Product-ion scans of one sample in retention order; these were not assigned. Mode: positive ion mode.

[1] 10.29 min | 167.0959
80.9487:33 84.0445:53 124.0870:999 125.0666:73 125.0891:137 126.0802:44 148.0901:64 149.0738:29 149.0935:26 164.8274:34 167.0979:124

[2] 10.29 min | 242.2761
85.1037:649 107.9687:599 119.0588:699 135.0828:624 152.9681:849 173.9760:724 174.0168:399 174.0621:574 175.9359:799 176.0347:599 184.9850:649 195.9686:999 199.0451:699 213.9827:649 224.1263:599 225.9317:599

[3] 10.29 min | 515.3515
134.1176:50 170.0261:52 190.0200:68 213.0188:76 255.1266:66 256.2951:72 257.1284:56 261.9689:68 289.2268:56 349.2067:52 387.2076:54 400.9443:90 423.4848:52 439.9175:52 445.3674:60 448.3093:56 471.3546:52 477.2103:54 501.2068:68 512.5083:80 513.3733:54 515.3563:999

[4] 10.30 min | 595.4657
133.0887:385 158.9654:999 195.9727:614 217.9728:250 221.0789:307 226.9512:806 263.9568:286 272.1146:221 279.7311:221 313.2066:485 325.0740:221 327.2268:785 331.9524:464 344.3008:228 349.2048:357 365.1573:250 368.9526:657 382.0956:228 436.9410:335 463.0364:236 504.9279:856 505.9284:328

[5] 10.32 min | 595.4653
123.9070:72 158.9597:68 195.9716:210 226.9503:198 235.9709:83 259.1737:81 263.9578:323 300.9469:87 313.2120:474 314.2128:202 327.2302:470 328.2366:151 331.9423:79 368.9495:227 386.9610:193 436.9427:170 504.8646:94 504.9312:423 526.2951:87 592.6379:70 593.3258:91 595.4724:999

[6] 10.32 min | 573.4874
182.0811:90 195.9568:75 205.0839:81 226.9473:188 229.1540:102 231.0140:81 237.0776:75 255.0183:105 298.3625:108 300.9891:108 316.2430:129 328.2366:135 337.1097:99 392.9677:90 415.9578:78 443.3512:108 509.0160:84 527.3525:155 570.4499:287 571.4157:105 571.5812:155 573.4855:999

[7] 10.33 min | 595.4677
90.9775:83 152.9688:110 158.9536:85 191.0665:74 195.9746:69 204.9224:72 217.1051:67 217.9488:89 226.9529:206 235.9683:94 260.9590:98 263.9586:98 300.9549:114 313.2128:550 327.2256:382 328.2312:156 368.9495:393 425.2205:72 436.9491:98 504.9243:346 551.1152:74 595.4673:999

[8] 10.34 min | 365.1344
87.9757:26 90.9760:173 158.9638:314 177.0853:29 181.0706:23 191.1042:23 214.0685:28 226.9525:154 230.9775:27 231.0957:27 241.0687:28 243.1024:28 277.0257:31 294.9829:25 295.1523:30 295.9091:30 296.1091:28 299.1207:29 322.0109:30 363.1547:25 363.2154:36 365.1368:999

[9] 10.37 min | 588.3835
81.0325:653 107.0454:576 193.1187:500 195.9706:999 217.0793:500 223.0879:845 235.9609:826 253.1351:595 264.3074:807 277.1057:634 340.1348:557 351.2109:519 365.1392:538 368.9467:653 425.2232:538 456.9554:576 543.3330:519 544.1926:826 545.0620:595 546.9612:576 585.3716:615 586.4078:615

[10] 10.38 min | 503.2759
87.0446:64 90.9802:74 131.0725:62 184.8962:62 191.0238:74 229.0053:77 232.9947:67 241.1040:64 280.9873:80 293.0948:72 301.1670:82 328.9557:67 362.1181:69 369.2056:144 399.2363:77 436.3148:77 457.2744:92 478.8447:98 501.2499:80 501.3509:105 501.3792:128 503.2806:999

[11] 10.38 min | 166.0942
84.0436:50 121.0800:24 123.0919:25 124.0869:999 125.0746:91 148.0859:61

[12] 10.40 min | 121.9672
96.0804:108 121.9661:999

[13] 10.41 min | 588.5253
124.0894:353 137.0618:455 158.9675:500 170.0378:411 173.0000:470 226.9503:353 235.1358:353 238.1991:441 253.9254:382 263.9593:646 264.2667:544 271.9940:382 277.2673:353 288.2197:397 300.9495:529 439.2286:441 451.2426:441 462.3195:470 482.9011:382 494.8940:411 496.8926:999 585.5262:632

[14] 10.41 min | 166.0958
83.0598:21 83.8980:22 84.0446:48 84.0776:20 85.0473:20 107.0587:25 109.0752:19 124.0870:929 125.0680:61 125.0874:137 125.1116:32 131.0815:27 132.0731:24 147.0581:20 148.0884:38 149.0676:19 150.0642:19 151.0091:20 166.0987:999

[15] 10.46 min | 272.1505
107.0894:83 125.9732:40 135.0042:86 137.0572:66 148.0607:61 148.0886:288 162.1000:58 186.9521:48 187.0894:43 198.1280:53 202.9718:48 211.1175:83 213.1170:61 230.1410:482 231.1217:161 231.1420:174 270.2483:53 270.2902:144 272.1513:999

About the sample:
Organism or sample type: Homo sapiens
Instrument: impact
Sample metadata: time: day 0; material: feces; clinical group: healthy; extract: ethanol-water (9:1); method: C18 reverse phase, ESI positive, Maxis Impact HD
Project: Malawi Legume Study
MassIVE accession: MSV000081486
